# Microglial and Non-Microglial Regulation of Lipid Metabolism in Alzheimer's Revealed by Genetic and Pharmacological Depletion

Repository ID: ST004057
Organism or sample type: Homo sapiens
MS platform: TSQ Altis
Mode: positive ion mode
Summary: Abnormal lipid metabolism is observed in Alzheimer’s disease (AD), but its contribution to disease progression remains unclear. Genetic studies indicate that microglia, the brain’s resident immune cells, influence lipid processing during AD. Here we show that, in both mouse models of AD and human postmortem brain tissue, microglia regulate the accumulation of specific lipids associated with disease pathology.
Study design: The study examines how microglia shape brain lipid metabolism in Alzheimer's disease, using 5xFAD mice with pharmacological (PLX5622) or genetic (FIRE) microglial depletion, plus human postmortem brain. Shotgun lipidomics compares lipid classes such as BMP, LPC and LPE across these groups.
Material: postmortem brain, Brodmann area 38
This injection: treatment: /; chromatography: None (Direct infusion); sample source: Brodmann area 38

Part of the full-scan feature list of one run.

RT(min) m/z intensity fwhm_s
0.10 990.1 1.9e5 6
0.12 936.1 2.4e5 6
0.12 970.9 2.2e5 6
0.13 997.9 2.7e5 11
0.13 920.2 2.6e5 9
0.13 925.3 2.5e5 9
0.17 974.5 2.5e5 10
0.17 957.2 2.5e5 14
0.17 950.3 2.4e5 21
0.17 972.3 2.1e5 12
0.18 905.1 2.6e5 16
0.20 568.7 2.2e5 8
0.22 970.2 2.6e5 8
0.25 534.6 2.2e5 8
0.27 913.0 2.1e5 11
0.27 596.7 1.9e5 5
0.30 866.8 2.2e5 6
0.32 616.0 2.4e5 8
0.33 885.1 2.5e5 11
0.33 943.0 2.4e5 7
0.35 995.2 2.0e5 12
0.37 603.0 2.7e5 8
0.37 996.9 2.2e5 4
0.38 580.0 2.5e5 10
0.40 577.5 2.8e5 9
0.40 642.9 2.7e5 9
0.40 661.1 2.7e5 12
0.40 958.4 2.6e5 17
0.40 546.6 2.6e5 6
0.40 937.0 2.5e5 22
0.40 534.1 2.4e5 43
0.42 837.2 2.6e5 12
0.42 906.1 2.6e5 14
0.42 982.3 2.0e5 14
0.43 968.9 2.7e5 283
0.43 883.0 2.5e5 14
0.43 655.7 2.4e5 7
0.43 957.3 2.2e5 6
0.45 858.0 2.5e5 12
0.45 597.4 2.5e5 5
0.45 864.0 2.2e5 16
0.48 955.7 2.8e5 21
0.48 506.1 2.6e5 10
0.48 508.5 2.6e5 8
0.50 534.4 2.5e5 6
0.50 980.9 2.4e5 20
0.50 995.3 2.4e5 296
0.52 979.5 2.2e5 9
0.52 702.9 2.2e5 6
0.53 890.8 2.7e5 13
0.53 585.9 2.6e5 17
0.53 972.4 2.3e5 5
0.53 959.2 2.2e5 12
0.55 863.6 2.4e5 13
0.55 975.3 2.4e5 9
0.57 926.2 2.6e5 20
0.57 969.3 2.5e5 20
0.57 911.1 2.3e5 10
0.58 957.8 2.7e5 37
0.58 717.8 2.6e5 11
0.58 889.3 2.5e5 21
0.58 554.2 2.2e5 24
0.58 668.7 2.2e5 10
0.58 517.7 1.7e5 8
0.60 985.9 2.7e5 23
0.60 638.7 2.0e5 7
0.60 599.7 1.7e5 9
0.62 628.9 2.8e5 22
0.62 868.0 2.7e5 18
0.62 878.9 2.4e5 13
0.62 578.7 2.4e5 5
0.62 500.4 1.8e5 26
0.63 686.1 2.7e5 23
0.63 957.1 2.6e5 13
0.63 940.1 2.6e5 30
0.63 905.0 2.5e5 10
0.63 977.0 2.4e5 26
0.65 619.9 2.6e5 21
0.65 585.3 2.6e5 12
0.65 939.4 2.5e5 289
0.67 973.9 2.7e5 18
0.67 994.0 2.3e5 10
0.67 864.0 2.2e5 6
0.68 995.7 2.8e5 19
0.68 721.7 2.7e5 7
0.70 988.1 2.7e5 15
0.70 888.8 2.7e5 32
0.70 997.8 2.7e5 14
0.70 937.8 2.7e5 15
0.70 919.9 2.7e5 286
0.70 677.0 2.7e5 24
0.70 872.6 2.7e5 15
0.70 586.3 2.5e5 13
0.72 518.1 2.7e5 39
0.72 975.7 2.6e5 9
0.72 977.6 2.4e5 270
0.73 554.9 2.7e5 14
0.73 545.5 2.6e5 8
0.73 983.4 2.2e5 25
0.73 506.5 1.9e5 6
0.75 903.8 2.7e5 296
0.75 586.6 2.6e5 9
0.75 993.3 2.6e5 9
0.77 990.6 2.6e5 15
0.77 705.9 2.4e5 11
0.77 546.1 2.2e5 14
0.78 986.2 2.7e5 257
0.78 996.1 2.5e5 14
0.78 925.1 2.2e5 6
0.78 905.5 2.2e5 6
0.78 552.3 2.0e5 15
0.80 607.9 2.5e5 8
0.80 570.1 2.4e5 17
0.80 906.9 2.4e5 274
0.80 955.5 2.3e5 7
0.82 626.7 2.7e5 9
0.82 954.0 2.7e5 27
0.82 585.0 2.5e5 7
0.82 655.6 2.2e5 9
0.83 598.7 2.6e5 16
0.83 550.4 2.6e5 24
0.83 614.6 2.6e5 18
0.83 611.1 2.5e5 16
0.83 919.4 2.5e5 30
0.85 898.2 2.7e5 10
0.85 975.3 2.5e5 255
0.87 972.5 2.8e5 20
0.87 925.3 2.7e5 269
0.87 917.0 2.6e5 29
0.87 584.1 2.3e5 16
0.87 837.0 2.1e5 253
0.89 553.1 2.6e5 30
0.89 647.0 2.6e5 8
0.90 551.6 2.7e5 9
0.90 964.8 2.7e5 25
0.90 955.9 2.6e5 274
0.90 618.2 2.6e5 12
0.90 586.0 2.6e5 17
0.90 572.7 2.6e5 12
0.90 935.3 2.4e5 258
0.90 541.5 2.4e5 8
0.90 983.1 2.3e5 258
0.90 969.3 2.0e5 14
0.90 553.8 1.7e5 9
0.92 951.7 2.8e5 15
0.92 843.3 2.7e5 6
0.92 579.0 2.6e5 8
0.92 990.1 2.3e5 256
0.92 506.2 1.7e5 7
0.94 971.8 2.7e5 258
0.94 530.5 2.7e5 11
0.94 980.1 2.7e5 22
0.94 974.5 2.7e5 251
0.94 979.4 2.3e5 8
0.94 698.7 2.3e5 248
0.94 579.8 2.2e5 8
0.94 889.1 2.1e5 6
0.94 549.8 1.5e5 5
0.95 953.4 2.8e5 290
0.95 940.4 2.7e5 250
0.95 999.4 2.7e5 272
0.95 994.6 2.7e5 262
0.95 590.3 2.7e5 17
0.95 919.1 2.6e5 8
0.95 518.4 2.5e5 4
0.95 549.3 2.5e5 44
0.95 533.0 2.4e5 9
0.95 585.3 2.4e5 9
0.95 991.8 2.3e5 293
0.95 505.1 2.0e5 13
0.95 517.8 1.8e5 7
0.97 892.6 2.7e5 266
0.97 980.5 2.6e5 251
0.97 969.9 2.6e5 265
0.97 643.8 2.6e5 270
0.97 955.1 2.4e5 254
0.97 744.1 2.3e5 250
0.97 554.4 2.2e5 4
0.97 854.2 2.2e5 247
0.97 514.3 1.8e5 5
0.99 887.0 2.7e5 252
0.99 875.1 2.7e5 260
0.99 611.5 2.7e5 251
0.99 966.3 2.6e5 266
0.99 987.4 2.5e5 256
0.99 909.0 2.5e5 257
1.00 638.0 2.8e5 252
1.00 926.6 2.6e5 267
1.00 874.2 2.4e5 251
1.00 861.0 2.4e5 259
1.00 985.1 2.4e5 264
5.02 654.9 2.7e5 246
5.02 685.6 2.6e5 261
5.02 621.7 2.5e5 251
5.02 687.8 2.4e5 252
5.04 687.0 2.7e5 260
5.04 772.0 2.5e5 246
5.04 614.2 2.1e5 244
5.04 970.5 1.9e5 262
5.05 676.6 2.6e5 246
